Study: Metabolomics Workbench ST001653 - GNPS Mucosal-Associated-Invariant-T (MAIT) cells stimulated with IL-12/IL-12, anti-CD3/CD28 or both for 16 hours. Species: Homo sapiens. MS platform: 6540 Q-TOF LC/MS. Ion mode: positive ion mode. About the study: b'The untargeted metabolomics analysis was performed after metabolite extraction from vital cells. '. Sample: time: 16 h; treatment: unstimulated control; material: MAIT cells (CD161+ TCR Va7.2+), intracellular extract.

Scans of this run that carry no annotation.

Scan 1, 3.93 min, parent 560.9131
> 97.0279 34;
> 136.0606 100;
> 136.1266 7;
> 164.0543 31;
> 177.0674 19;
> 227.9495 32;
> 395.9356 35;
> 396.0039 5;
> 447.8680 17;
> 467.7352 10;
> 468.6982 14;
> 481.9500 39;
> 486.1406 19;
> 486.6862 23;
> 502.7889 16;
> 505.8211 35;
> 524.6738 20;
> 527.8981 12

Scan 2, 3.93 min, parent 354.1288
> 68.0392 92;
> 99.0543 100;
> 129.9475 17;
> 136.0772 70;
> 136.1309 4;
> 166.0552 57;
> 182.0788 18;
> 182.1382 13;
> 182.1918 10;
> 183.0849 72;
> 183.1189 7;
> 184.0286 17;
> 198.8961 80;
> 198.9207 15;
> 222.8351 56;
> 276.2804 11;
> 290.8985 44;
> 291.0096 28;
> 301.8141 20;
> 307.9334 24;
> 307.9554 12;
> 326.2125 5

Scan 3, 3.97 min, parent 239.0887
> 76.8740 7;
> 76.8943 5;
> 84.9581 100;
> 84.9892 11;
> 125.0607 7;
> 133.0993 40;
> 135.8698 31;
> 151.9233 75;
> 176.0576 85;
> 184.0257 32;
> 202.9574 82

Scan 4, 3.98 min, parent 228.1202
> 84.9583 100;
> 84.9873 4;
> 85.0274 65;
> 85.0758 4;
> 86.0821 7;
> 97.0617 15;
> 112.0740 66;
> 137.9599 18;
> 140.0232 36;
> 145.9098 48;
> 153.1589 6;
> 156.8879 76;
> 168.9214 76;
> 170.9429 21;
> 196.8815 65;
> 196.9125 10

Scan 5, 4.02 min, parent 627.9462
> 136.0612 100;
> 177.0624 64;
> 321.0291 8;
> 405.0753 5;
> 500.8506 4;
> 527.8881 12;
> 545.9354 13;
> 550.9071 6;
> 553.5972 7;
> 570.4969 11;
> 575.0004 19;
> 575.0513 28;
> 582.6518 55;
> 582.7523 4;
> 584.2650 15;
> 592.8233 6

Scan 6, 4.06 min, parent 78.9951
> 65.9630 100;
> 65.9985 6;
> 66.9541 7;
> 75.6294 24;
> 75.8106 11

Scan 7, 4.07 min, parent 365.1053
> 80.9495 32;
> 95.0805 11;
> 97.0267 100;
> 164.0571 39;
> 170.9940 31;
> 184.1656 20;
> 203.0495 20;
> 230.0740 35;
> 236.8551 5;
> 240.8176 30;
> 251.0784 15;
> 273.1442 8;
> 277.7222 8;
> 285.8088 28;
> 292.8161 8;
> 302.7035 11;
> 308.8477 21;
> 329.7969 21;
> 338.1746 31

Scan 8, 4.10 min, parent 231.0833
> 64.0429 4;
> 84.9609 38;
> 98.9746 39;
> 112.9006 71;
> 112.9353 7;
> 150.9116 75;
> 150.9565 7;
> 151.0892 41;
> 152.9004 77;
> 156.8873 100;
> 156.9508 7;
> 157.1717 11;
> 164.9772 70;
> 182.9341 89;
> 182.9862 4;
> 215.0862 70;
> 215.2275 16;
> 227.8518 24

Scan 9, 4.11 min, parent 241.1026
> 85.0888 100;
> 98.8570 9;
> 101.0140 7;
> 142.0101 21;
> 151.9243 45;
> 172.8637 91;
> 172.9163 6;
> 182.9157 25;
> 194.9192 100;
> 194.9943 7;
> 200.8676 29;
> 205.0121 5;
> 215.8314 28;
> 225.8981 82

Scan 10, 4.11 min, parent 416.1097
> 113.9627 100;
> 130.0504 41;
> 148.1951 11;
> 198.8565 18;
> 198.8756 5;
> 207.8357 100;
> 224.0453 37;
> 252.9745 7;
> 321.8036 81;
> 338.0098 34;
> 340.1630 22;
> 341.9237 44;
> 357.0908 16;
> 361.8130 70;
> 362.8652 41;
> 367.2505 87;
> 367.3323 7;
> 379.8753 72;
> 385.4128 11;
> 396.8072 17

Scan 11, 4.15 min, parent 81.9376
> 81.9358 100;
> 81.9681 8

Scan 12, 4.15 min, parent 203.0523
> 76.9286 37;
> 82.9460 20;
> 85.0297 30;
> 93.9721 34;
> 119.0071 7;
> 124.9626 100;
> 176.1024 29;
> 176.1283 7

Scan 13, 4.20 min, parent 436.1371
> 134.8552 8;
> 169.1459 39;
> 179.0430 22;
> 208.1160 6;
> 225.9083 19;
> 289.0857 60;
> 306.8409 23;
> 311.8643 33;
> 313.8842 6;
> 338.8422 49;
> 339.7855 16;
> 344.2948 16;
> 353.1689 6;
> 366.0133 19;
> 378.7939 100;
> 389.2472 18

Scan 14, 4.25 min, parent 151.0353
> 66.0180 43;
> 66.9325 30;
> 67.0552 21;
> 68.0158 39;
> 68.9827 100;
> 69.0169 4;
> 69.0484 5;
> 71.9496 21;
> 79.0554 48;
> 95.0872 25;
> 110.0331 34;
> 111.0106 14;
> 122.9697 40;
> 135.0988 13;
> 138.9309 10

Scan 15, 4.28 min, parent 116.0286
> 60.9860 82;
> 70.0657 100;
> 72.9880 62;
> 73.0216 4;
> 74.9310 44;
> 76.9275 6;
> 86.0196 60;
> 90.9033 86;
> 90.9564 5

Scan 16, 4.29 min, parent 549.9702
> 136.0615 100;
> 232.0239 7;
> 348.0622 10;
> 351.0673 5;
> 454.1012 19;
> 460.2260 14;
> 460.8236 5;
> 466.7429 13;
> 515.1961 20;
> 531.9688 11;
> 532.9284 4;
> 532.9664 17

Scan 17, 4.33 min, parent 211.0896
> 74.9282 100;
> 74.9633 8;
> 82.9488 11;
> 84.9588 33;
> 126.0530 20;
> 131.9302 24;
> 133.9278 29;
> 138.9626 47;
> 152.9777 34;
> 154.0967 30;
> 192.9264 45;
> 192.9785 4

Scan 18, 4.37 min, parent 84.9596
> 69.0331 100

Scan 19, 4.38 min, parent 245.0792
> 86.0954 52;
> 87.0021 68;
> 87.0279 7;
> 111.9209 7;
> 132.8850 89;
> 132.9309 8;
> 161.0672 8;
> 166.8043 19;
> 174.8733 32;
> 186.1071 100;
> 221.8098 50;
> 221.8436 6;
> 227.1363 66;
> 227.8718 15

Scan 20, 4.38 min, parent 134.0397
> 60.9859 100;
> 67.0287 19;
> 86.0174 32;
> 88.9603 8;
> 92.8986 13;
> 94.0416 38;
> 98.9611 52

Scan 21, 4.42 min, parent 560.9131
> 97.0285 89;
> 111.0356 8;
> 137.0634 89;
> 166.8303 12;
> 176.1806 21;
> 227.8981 16;
> 227.9559 38;
> 301.8411 66;
> 380.4493 18;
> 382.7060 17;
> 426.8015 48;
> 426.8570 5;
> 462.6745 13;
> 465.2336 13;
> 480.9407 28;
> 481.9530 28;
> 488.2767 86;
> 488.3474 6;
> 498.8015 100;
> 498.8656 13;
> 498.9293 4;
> 514.1841 54;
> 514.2847 5;
> 514.7576 12

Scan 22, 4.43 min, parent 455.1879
> 136.0629 69;
> 164.9583 21;
> 179.0516 99;
> 220.2325 25;
> 230.1462 4;
> 324.1137 100;
> 324.1922 5;
> 333.9514 58;
> 348.8466 38;
> 354.6838 39;
> 355.7366 35;
> 364.7232 32;
> 367.3057 10;
> 378.7760 45;
> 431.8113 34;
> 432.3517 7;
> 437.8248 25;
> 455.1882 83

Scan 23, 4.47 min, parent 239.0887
> 74.9292 22;
> 107.0473 29;
> 126.9843 81;
> 143.0794 11;
> 153.0195 26;
> 160.9145 36;
> 197.0010 14;
> 198.9336 100;
> 198.9788 11

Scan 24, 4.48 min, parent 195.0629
> 107.0718 33;
> 108.9611 100;
> 108.9974 8;
> 109.0221 5;
> 109.9573 30;
> 120.9523 24;
> 138.9613 55;
> 150.0903 79;
> 150.1241 9;
> 152.0591 64;
> 155.0853 94;
> 155.1486 5

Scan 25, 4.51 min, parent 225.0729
> 70.0638 40;
> 84.9591 58;
> 97.9407 60;
> 98.0965 48;
> 100.8752 5;
> 102.9234 55;
> 113.9623 62;
> 114.0039 6;
> 136.9290 65;
> 138.9186 22;
> 139.9608 52;
> 162.9056 57;
> 165.9078 100;
> 165.9420 11;
> 189.9556 29

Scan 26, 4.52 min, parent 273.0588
> 77.8837 22;
> 148.9323 100;
> 159.0264 79;
> 164.9180 5;
> 206.1368 81;
> 216.8960 49;
> 231.0377 6;
> 255.2650 16

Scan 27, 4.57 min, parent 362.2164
> 86.0956 49;
> 86.1219 4;
> 102.0885 14;
> 136.0625 37;
> 136.0943 3;
> 136.9604 5;
> 152.0556 65;
> 177.1011 12;
> 184.1647 12;
> 240.1352 5;
> 247.7615 5;
> 248.8113 46;
> 248.8524 6;
> 263.2079 11;
> 269.8422 33;
> 275.9624 10;
> 276.7797 29;
> 276.8970 9;
> 307.1568 6;
> 328.8817 12;
> 362.2138 100

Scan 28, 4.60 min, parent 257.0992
> 96.9618 83;
> 111.0156 20;
> 112.9886 58;
> 113.0241 5;
> 158.9153 23;
> 198.9285 95;
> 199.1260 11;
> 199.2094 21;
> 199.9289 100;
> 212.8677 41;
> 216.9397 55;
> 216.9755 7;
> 217.0226 5;
> 226.9230 68;
> 231.0182 10

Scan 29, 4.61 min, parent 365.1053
> 61.0333 4;
> 155.8992 24;
> 171.0741 100;
> 189.0453 69;
> 223.2033 41;
> 223.2425 8;
> 228.9546 27;
> 260.8325 42;
> 261.3195 77;
> 271.1194 58;
> 308.8332 55;
> 332.8416 46;
> 337.7561 13;
> 347.7841 46;
> 365.1090 35

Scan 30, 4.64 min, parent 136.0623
> 61.9458 13;
> 81.9364 53;
> 93.0674 22;
> 96.9380 20;
> 118.9205 20;
> 119.0381 5;
> 120.0371 16;
> 120.9532 100;
> 121.1046 7;
> 136.0600 70

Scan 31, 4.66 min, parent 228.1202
> 111.9823 48;
> 142.9785 35;
> 144.9174 51;
> 156.8878 24;
> 159.9874 100;
> 160.0136 17;
> 160.0305 8;
> 160.0620 5;
> 171.1487 51

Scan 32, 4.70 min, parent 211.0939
> 70.9792 59;
> 70.9959 9;
> 84.9581 100;
> 84.9987 4;
> 85.9427 99;
> 85.9863 4;
> 97.9920 93;
> 98.0387 4;
> 109.0494 10;
> 120.9556 37;
> 136.9300 69;
> 136.9545 11;
> 152.9774 64;
> 170.9968 48

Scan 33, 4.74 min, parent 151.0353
> 66.0194 30;
> 67.0194 29;
> 68.9819 100;
> 69.0166 9;
> 69.9838 8;
> 70.9784 9;
> 96.9356 19;
> 120.9506 10;
> 149.0211 10

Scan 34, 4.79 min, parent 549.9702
> 119.0337 79;
> 119.0660 7;
> 136.0610 100;
> 273.2799 5;
> 366.8642 21;
> 375.8040 24;
> 395.8389 16;
> 415.9667 8;
> 427.7566 22;
> 448.4941 13;
> 448.7179 42;
> 448.7887 4;
> 465.3324 13;
> 467.3358 4;
> 467.6715 8;
> 476.5487 23;
> 506.4389 9;
> 531.9584 65

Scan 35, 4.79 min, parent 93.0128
> 60.9850 100;
> 63.0532 11

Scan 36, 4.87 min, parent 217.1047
> 74.9304 17;
> 111.0410 100;
> 112.9902 44;
> 118.9198 26;
> 119.1409 7;
> 129.8733 84;
> 132.9708 12;
> 136.9314 66;
> 136.9810 5;
> 142.1217 82;
> 142.1550 8;
> 156.9260 12;
> 161.0090 30;
> 198.9296 7;
> 217.1064 29

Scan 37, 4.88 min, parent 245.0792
> 78.9218 89;
> 148.0656 55;
> 156.8663 100;
> 160.0723 49;
> 194.0448 77;
> 194.0862 5;
> 199.9330 44;
> 210.0909 59

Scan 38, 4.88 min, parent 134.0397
> 60.9871 15;
> 68.0920 6;
> 75.9419 7;
> 86.0175 59;
> 90.9955 50;
> 91.0165 8;
> 92.9002 100;
> 94.8989 22;
> 118.9182 18;
> 122.0906 13

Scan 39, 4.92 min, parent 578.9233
> 136.0618 59;
> 136.0935 4;
> 246.1562 17;
> 338.9830 8;
> 382.2979 15;
> 401.1933 16;
> 407.8416 24;
> 447.4656 20;
> 448.0000 23;
> 462.8792 22;
> 474.8721 18;
> 491.6587 12;
> 510.7722 5;
> 518.8076 6;
> 538.0548 100;
> 538.1503 4;
> 538.1829 5;
> 544.6783 8;
> 560.9160 19;
> 563.0413 12;
> 563.3917 6

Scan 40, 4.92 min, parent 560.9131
> 109.0997 70;
> 109.1204 12;
> 226.8231 32;
> 226.8890 7;
> 227.1617 6;
> 276.0372 11;
> 280.2065 25;
> 308.1735 14;
> 431.4215 76;
> 458.8713 100;
> 472.1697 35;
> 502.7721 33;
> 503.6981 24;
> 514.4267 27;
> 516.8180 5;
> 517.0658 9;
> 517.7922 79;
> 526.7178 23

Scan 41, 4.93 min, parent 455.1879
> 91.8947 39;
> 148.0581 82;
> 148.1019 9;
> 157.1084 48;
> 178.0716 96;
> 178.1121 14;
> 199.1105 100;
> 266.9556 36;
> 319.1684 19;
> 326.3271 21;
> 326.4022 38;
> 338.3816 88;
> 348.3862 19;
> 355.2211 95;
> 362.8798 35;
> 362.9182 8;
> 369.8973 12;
> 379.8908 50;
> 387.8143 18;
> 387.8419 8;
> 388.1292 13;
> 389.1306 9;
> 391.9356 24;
> 392.7612 48;
> 404.9143 18;
> 421.4331 6;
> 436.1654 32;
> 455.1938 46

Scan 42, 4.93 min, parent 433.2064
> 136.0595 38;
> 155.0689 100;
> 217.1086 39;
> 242.8482 94;
> 242.9142 4;
> 242.9387 6;
> 299.7941 19;
> 321.3937 46;
> 345.2180 8;
> 377.4178 5;
> 386.6912 20;
> 387.0673 14;
> 393.8286 40;
> 414.8866 13;
> 417.7258 45;
> 425.1982 6

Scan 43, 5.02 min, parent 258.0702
> 63.9955 9;
> 127.9988 29;
> 128.0194 6;
> 167.9939 34;
> 169.0106 17;
> 170.0219 7;
> 170.0336 7;
> 173.8702 50;
> 180.9140 24;
> 193.8591 9;
> 198.9300 100;
> 199.9220 5;
> 200.0556 41;
> 213.0126 4;
> 223.1222 49;
> 223.1645 7

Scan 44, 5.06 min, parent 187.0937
> 65.9192 13;
> 70.0651 100;
> 70.1047 4;
> 86.9418 33;
> 86.9993 15;
> 87.0120 9;
> 100.9308 28;
> 100.9544 69;
> 101.9246 38;
> 109.0868 42;
> 112.9571 24;
> 120.9630 13;
> 130.0852 87;
> 130.1188 11;
> 137.0452 6;
> 148.9159 17;
> 167.8909 12

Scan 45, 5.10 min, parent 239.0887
> 74.0226 100;
> 74.0474 8;
> 74.0612 4;
> 74.9296 86;
> 74.9633 7;
> 74.9758 5;
> 84.9587 51;
> 113.0870 10;
> 123.8982 9;
> 135.8679 41;
> 160.9084 47;
> 180.8662 60;
> 186.8801 23;
> 191.8493 24;
> 194.9219 40;
> 194.9700 4

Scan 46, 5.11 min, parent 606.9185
> 66.0186 36;
> 128.1529 11;
> 136.0592 100;
> 136.0984 6;
> 186.8830 17;
> 309.1163 17;
> 341.8134 6;
> 408.1624 10;
> 422.6948 99;
> 422.7565 9;
> 423.7532 27;
> 459.6877 18;
> 466.8322 12;
> 480.8456 64;
> 488.0148 11;
> 488.1749 15;
> 488.3712 4;
> 521.7697 30;
> 524.6083 51;
> 524.7120 5;
> 531.2987 26;
> 559.7700 11;
> 560.9067 19;
> 562.9990 12;
> 572.3621 51;
> 572.4180 7

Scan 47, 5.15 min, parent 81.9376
> 80.9389 41;
> 80.9625 3;
> 81.9384 100;
> 81.9704 10;
> 82.0798 8

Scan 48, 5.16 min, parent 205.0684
> 72.9378 38;
> 84.9599 98;
> 84.9864 8;
> 85.9444 97;
> 98.0954 38;
> 123.0457 20;
> 128.8710 23;
> 131.0258 65;
> 145.9235 41;
> 166.8598 9;
> 170.1170 100;
> 170.1505 13;
> 170.1777 4;
> 187.1606 8;
> 190.0692 52

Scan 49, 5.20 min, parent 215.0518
> 84.9577 100;
> 92.9488 62;
> 110.0627 16;
> 111.8695 52;
> 140.9087 86;
> 140.9487 6;
> 141.1743 32;
> 141.9118 43;
> 150.0132 59;
> 150.0495 5;
> 180.9205 69;
> 180.9592 6;
> 198.9295 23;
> 198.9424 9;
> 199.8516 16;
> 199.9313 45;
> 211.9903 7

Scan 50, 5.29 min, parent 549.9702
> 136.0611 100;
> 137.0623 54;
> 236.0256 8;
> 294.0144 5;
> 421.7403 9;
> 445.7052 9;
> 466.7693 31;
> 474.7476 53;
> 474.8092 4;
> 488.1283 5;
> 488.3677 15;
> 491.4715 5;
> 501.7014 23;
> 513.9534 11;
> 520.1800 26;
> 531.9572 63;
> 532.0204 5;
> 532.6413 8;
> 532.9545 16

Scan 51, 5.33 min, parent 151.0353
> 66.9316 5;
> 68.9819 100;
> 69.0184 4;
> 69.9865 19;
> 70.9789 23;
> 83.9398 21;
> 96.9362 8;
> 104.9610 12;
> 110.0082 26
